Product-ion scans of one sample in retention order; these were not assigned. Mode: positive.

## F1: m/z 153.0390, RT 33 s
"88.9532","9";"110.0356","22";"123.0267","8";"134.9207","5";"136.0114","5";"142.0280","10";"153.0412","100"

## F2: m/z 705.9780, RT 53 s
"84.9589","11";"86.0973","11";"171.9576","9";"198.0401","10";"207.9520","9";"220.9939","11";"346.7722","9";"397.9428","9"
"397.9937","8";"455.9970","16";"489.7267","9";"525.9907","8";"602.0237","28";"603.0530","12";"644.0111","96";"645.0083","13"
"685.9746","17";"705.9847","100"

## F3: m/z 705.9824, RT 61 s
"169.0691","6";"195.0571","6";"312.1206","5";"316.9510","6";"369.9024","6";"373.9572","5";"393.9781","5";"566.9266","5"
"582.0236","8";"602.0083","14";"606.3645","6";"609.4802","7";"641.8644","6";"644.0064","88";"663.0078","5";"685.9916","10"
"688.9264","5";"705.9774","100"

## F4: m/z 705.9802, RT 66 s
"84.9113","8";"84.9629","18";"192.0572","8";"312.9601","11";"331.8716","8";"369.9424","9";"373.9583","8";"433.9876","8"
"455.8826","9";"458.9500","7";"491.9852","8";"602.0260","34";"603.0189","10";"644.0197","100";"645.0167","20";"685.9666","19"
"686.0104","7";"705.9902","60"

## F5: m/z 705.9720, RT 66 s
"82.9467","10";"84.9566","12";"186.9198","9";"247.9321","8";"394.9297","10";"477.9952","10";"517.9996","8";"520.8553","8"
"520.9062","8";"529.9301","11";"566.8873","8";"602.0179","35";"622.8502","8";"623.1830","11";"644.0091","100";"645.0220","12"
"653.0893","7";"685.9779","15"

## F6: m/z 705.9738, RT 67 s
"89.1107","9";"228.9728","9";"248.9811","7";"311.9555","13";"353.9756","7";"434.9723","9";"439.0349","8";"491.9618","9"
"518.0012","8";"546.3655","8";"582.0170","19";"599.9792","7";"602.0317","34";"643.9480","22";"644.0119","100";"645.0109","16"
"685.9575","12";"705.9810","69"

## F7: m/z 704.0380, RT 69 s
"80.9452","8";"122.9933","9";"253.1026","7";"330.9362","6";"348.1093","7";"353.9335","7";"518.0073","10";"563.9473","11"
"572.3605","10";"595.9874","7";"602.0210","36";"603.0375","7";"606.6888","7";"622.0368","6";"632.8197","10";"644.0037","100"
"645.0174","28";"698.8141","6"

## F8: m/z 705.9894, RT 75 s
"125.9922","7";"212.9809","4";"250.9168","7";"265.9462","4";"272.9310","4";"390.4409","5";"452.2603","4";"455.9672","5"
"486.0697","4";"512.9918","6";"559.4170","5";"602.0185","24";"603.0275","10";"608.5751","4";"643.5741","4";"644.0159","100"
"645.0167","11";"705.9818","69"

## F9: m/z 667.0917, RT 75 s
"228.9100","6";"248.9112","8";"312.9904","9";"351.9698","7";"391.9907","9";"396.9634","6";"413.4796","7";"438.8575","6"
"476.0056","12";"483.6979","7";"533.9420","11";"539.9768","6";"540.0161","10";"558.0044","7";"622.0279","100";"622.4923","7"
"623.0309","14";"665.3050","9"

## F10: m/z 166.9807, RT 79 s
"79.0529","2";"84.9582","3";"107.0518","2";"120.0798","100";"121.0839","17";"131.0487","4";"143.9995","4";"149.0594","4"

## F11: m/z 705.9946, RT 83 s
"80.9495","9";"86.0996","9";"204.9768","9";"244.0541","9";"247.9967","6";"309.9515","7";"328.9443","8";"455.9922","7"
"477.9604","8";"508.7989","7";"518.0020","18";"582.0071","11";"602.0212","27";"617.9614","10";"622.0292","11";"644.0189","100"
"685.6011","7";"685.9705","7"

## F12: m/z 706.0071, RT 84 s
"84.9127","11";"190.0388","10";"225.9724","8";"255.2856","14";"271.0123","10";"288.9278","8";"388.8239","10";"491.1511","8"
"509.8896","8";"537.9710","11";"538.0297","11";"582.0125","14";"602.0229","33";"612.9839","8";"644.0083","100";"645.0037","12"
"647.0198","9";"685.9719","13"

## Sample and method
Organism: Homo sapiens
Acquired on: maXis
Study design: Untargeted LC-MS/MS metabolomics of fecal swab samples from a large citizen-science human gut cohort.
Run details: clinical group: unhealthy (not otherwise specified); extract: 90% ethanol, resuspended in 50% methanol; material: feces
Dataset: AmericanGut3K dataset
Repository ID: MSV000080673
